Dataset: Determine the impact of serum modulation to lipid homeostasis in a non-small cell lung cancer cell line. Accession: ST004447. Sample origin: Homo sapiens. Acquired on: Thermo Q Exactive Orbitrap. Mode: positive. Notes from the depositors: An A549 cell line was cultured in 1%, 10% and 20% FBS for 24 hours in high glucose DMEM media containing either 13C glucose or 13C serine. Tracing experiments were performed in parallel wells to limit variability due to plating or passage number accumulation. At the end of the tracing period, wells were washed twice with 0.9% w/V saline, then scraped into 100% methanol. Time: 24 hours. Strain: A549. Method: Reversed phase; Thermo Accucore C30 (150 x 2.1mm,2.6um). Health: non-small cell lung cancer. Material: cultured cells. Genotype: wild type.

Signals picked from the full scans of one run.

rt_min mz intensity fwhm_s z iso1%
23.49 738.602 1.5e5 12 - -
23.49 882.803 1.2e5 14 - -
23.49 582.563 1.1e5 17 - -
23.49 817.718 1.0e5 4 - -
23.49 951.882 1.0e5 2 - -
23.50 782.722 5.8e5 8 1 53
23.50 875.779 5.5e5 23 - -
23.50 834.698 5.0e5 6 1 60
23.50 904.734 2.1e5 6 1 66
23.50 918.781 1.5e5 7 1 43
23.50 910.754 1.4e5 5 - -
23.50 846.793 1.1e5 10 - -
23.51 1129.813 2.7e5 6 2 186
23.51 1128.815 1.8e5 5 - -
23.51 887.820 1.6e5 13 1 57
23.51 879.793 1.5e5 16 - -
23.51 884.810 1.5e5 14 - -
23.52 885.813 2.3e5 13 - -
23.52 1031.863 1.4e5 8 1 68
23.52 968.836 1.3e5 5 - -
23.52 941.817 1.3e5 13 1 58
23.53 1129.314 4.4e5 8 - -
23.54 889.795 1.4e5 6 1 68
23.55 1131.812 1.3e5 6 2 107
23.55 1026.847 1.0e5 9 1 97
23.62 939.811 2.5e5 12 - -
23.64 1006.851 1.4e5 13 - -
23.66 955.772 1.2e5 9 1 83
23.67 1165.322 1.1e5 4 - -
23.68 1166.323 3.5e5 6 2 102
23.68 958.781 3.0e5 8 1 71
23.70 929.756 2.2e5 6 - -
23.70 948.739 1.1e5 9 - -
23.71 933.831 8.1e5 7 1 77
23.71 1165.824 1.8e5 5 - -
23.71 944.867 1.2e5 8 - -
23.72 939.851 8.9e5 8 1 46
23.72 932.766 4.0e5 8 1 67
23.72 942.798 1.2e5 6 1 76
23.72 938.785 1.1e5 5 - -
23.73 898.785 6.8e5 10 - -
23.73 915.842 3.5e5 8 - -
23.73 947.877 1.3e5 8 - -
23.74 909.821 6.0e5 9 1 68
23.74 921.862 2.4e5 6 1 49
23.74 965.827 2.3e5 8 1 71
23.74 906.751 1.6e5 9 1 57
23.74 880.740 1.5e5 8 1 67
23.74 914.777 1.1e5 5 - -
23.74 925.875 1.0e5 4 - -
23.75 901.795 1.0e6 10 1 58
23.75 875.788 9.7e5 16 1 57
23.75 911.828 7.1e5 7 1 53
23.76 882.751 4.8e5 13 1 59
23.76 907.814 4.2e5 9 1 85
23.76 917.849 2.9e5 6 1 61
23.76 892.845 2.3e5 16 - -
23.76 916.845 2.2e5 8 - -
23.76 956.806 1.3e5 5 1 72
23.76 394.197 1.1e5 232 - -
23.77 949.845 1.1e5 5 - -
23.77 888.770 1.0e5 16 - -
23.78 864.762 3.5e5 10 1 64
23.78 879.741 2.4e5 15 - -
23.78 578.511 1.7e5 10 - -
23.78 898.724 1.4e5 12 - -
23.78 606.544 1.3e5 8 - -
23.79 862.755 3.1e5 8 1 58
23.79 868.775 2.7e5 12 1 55
23.79 860.749 2.1e5 9 1 74
23.79 936.801 1.7e5 7 1 70
23.79 947.838 1.0e5 3 - -
23.80 871.846 8.0e5 12 1 56
23.80 856.735 6.4e5 10 1 62
23.80 939.811 4.7e5 8 1 64
23.80 875.859 4.4e5 11 - -
23.80 853.725 3.3e5 13 1 58
23.80 877.865 2.6e5 11 1 54
23.80 579.515 1.2e5 22 - -
23.81 849.844 6.9e5 9 - -
23.81 976.832 6.7e5 8 1 80
23.81 840.753 2.6e5 9 - -
23.81 846.773 2.1e5 7 1 66
23.81 580.528 1.6e5 10 - -
23.81 989.875 1.6e5 11 1 77
23.81 872.709 1.5e5 11 1 65
23.81 984.797 1.4e5 10 1 73
23.81 832.726 1.4e5 6 - -
23.81 894.852 1.3e5 16 - -
23.81 872.789 1.3e5 9 - -
23.81 881.879 1.2e5 8 - -
23.81 344.225 1.0e5 132 - -
23.83 830.781 9.9e5 8 - -
23.83 829.778 9.8e5 8 - -
23.83 842.760 2.4e5 8 1 65
23.83 836.740 2.2e5 9 1 66
23.83 855.863 2.2e5 10 1 45
23.83 991.882 1.8e5 11 1 53
23.83 552.497 1.6e5 9 - -
23.83 988.871 1.2e5 6 - -
23.84 851.850 4.8e5 9 1 45
23.84 850.847 3.3e5 8 - -
23.84 827.710 2.3e5 9 1 50
23.84 984.857 2.2e5 9 1 88
23.84 876.862 2.0e5 12 - -
23.84 915.811 1.5e5 15 - -
23.84 835.738 1.2e5 6 - -
23.84 333.299 1.1e5 39 - -
23.84 859.876 1.1e5 8 - -
23.84 901.875 1.0e5 15 - -
23.85 963.860 9.2e5 8 1 66
23.85 1202.832 3.2e5 5 2 161
23.85 830.720 2.6e5 9 1 73
23.85 913.797 1.3e5 7 - -
23.86 807.775 4.5e5 6 1 69
23.86 825.835 2.5e5 7 1 54
23.86 960.788 2.0e5 8 1 51
23.86 804.766 1.9e5 7 - -
23.86 955.772 1.5e5 9 - -
23.86 802.758 1.3e5 4 - -
23.86 834.734 1.2e5 8 - -
23.87 961.853 8.2e5 7 1 74
23.87 900.801 8.0e5 9 - -
23.87 959.846 6.2e5 8 1 80
23.87 817.809 5.2e5 6 1 56
23.87 811.788 5.0e5 6 1 66
23.87 815.802 4.5e5 6 1 73
23.87 821.823 4.3e5 6 1 59
23.87 890.838 3.9e5 16 - -
23.87 969.879 2.9e5 7 1 52
23.87 803.762 1.8e5 6 - -
23.87 829.849 1.8e5 6 - -
23.87 897.862 1.5e5 16 1 59
23.87 987.867 1.4e5 15 - -
23.87 916.814 1.3e5 6 1 64
23.87 831.855 1.3e5 5 - -
23.87 968.814 1.3e5 4 - -
23.88 965.866 8.4e5 7 1 54
23.88 799.748 3.8e5 6 1 56
23.88 805.768 3.2e5 7 1 66
23.88 801.693 2.4e5 7 1 59
23.88 905.757 1.2e5 18 - -
23.89 885.822 9.4e5 16 1 68
23.89 891.842 4.5e5 17 - -
23.89 908.766 1.7e5 18 1 69
23.89 892.783 1.4e5 17 - -
23.89 966.807 1.1e5 3 - -
23.90 883.815 7.4e5 16 1 76
23.90 889.835 7.0e5 17 - -
23.90 881.808 5.7e5 16 1 70
23.90 938.848 4.9e5 7 - -
23.90 941.858 4.6e5 6 1 53
23.90 893.849 2.7e5 15 - -
23.90 945.871 2.5e5 6 1 61
23.90 895.855 1.8e5 16 1 60
23.90 890.776 1.2e5 14 - -
23.90 899.870 1.1e5 17 - -
23.91 939.851 6.5e5 7 - -
23.91 949.884 1.9e5 7 - -
23.91 951.889 1.3e5 5 - -
23.91 481.156 1.1e5 43 - -
23.92 1002.845 1.4e5 13 - -
23.93 1008.866 1.2e5 9 - -
23.93 880.744 1.2e5 11 - -
24.04 708.510 1.1e5 34 - -
24.04 910.772 1.0e5 15 - -
24.05 914.760 2.1e5 6 - -
24.05 967.842 1.2e5 9 1 66
24.06 922.863 2.8e5 10 1 32
24.06 594.550 1.6e5 6 - -
24.08 915.766 1.4e5 6 - -
24.09 979.842 8.2e5 9 1 68
24.09 943.834 1.1e5 8 - -
24.10 888.801 3.1e5 13 - -
24.10 890.808 1.3e5 14 - -
24.11 891.812 8.0e5 9 1 50
24.11 896.766 1.1e5 14 - -
24.12 870.750 1.5e5 8 - -
24.12 984.797 1.2e5 9 - -
24.13 882.790 1.0e5 9 - -
24.14 862.785 6.2e5 8 1 60
24.14 870.832 4.4e5 12 - -
24.14 873.822 4.3e5 9 1 76
24.14 877.835 3.3e5 9 1 57
24.14 889.804 2.0e5 12 - -
24.14 974.754 1.2e5 8 - -
24.14 1002.847 1.2e5 6 1 60
24.15 840.796 5.3e5 6 - -
24.15 568.533 5.3e5 6 1 40
24.15 862.730 5.0e5 6 1 55
24.15 871.816 3.7e5 8 1 69
24.15 556.534 2.0e5 11 1 48
24.15 940.775 1.4e5 6 1 59
24.15 881.848 1.2e5 7 - -
24.16 961.853 8.7e5 7 1 75
24.16 959.847 6.4e5 7 1 81
24.16 967.873 6.2e5 7 1 54
24.17 955.773 1.6e5 8 1 76
24.17 918.838 1.5e5 8 - -
24.17 968.816 1.2e5 6 - -
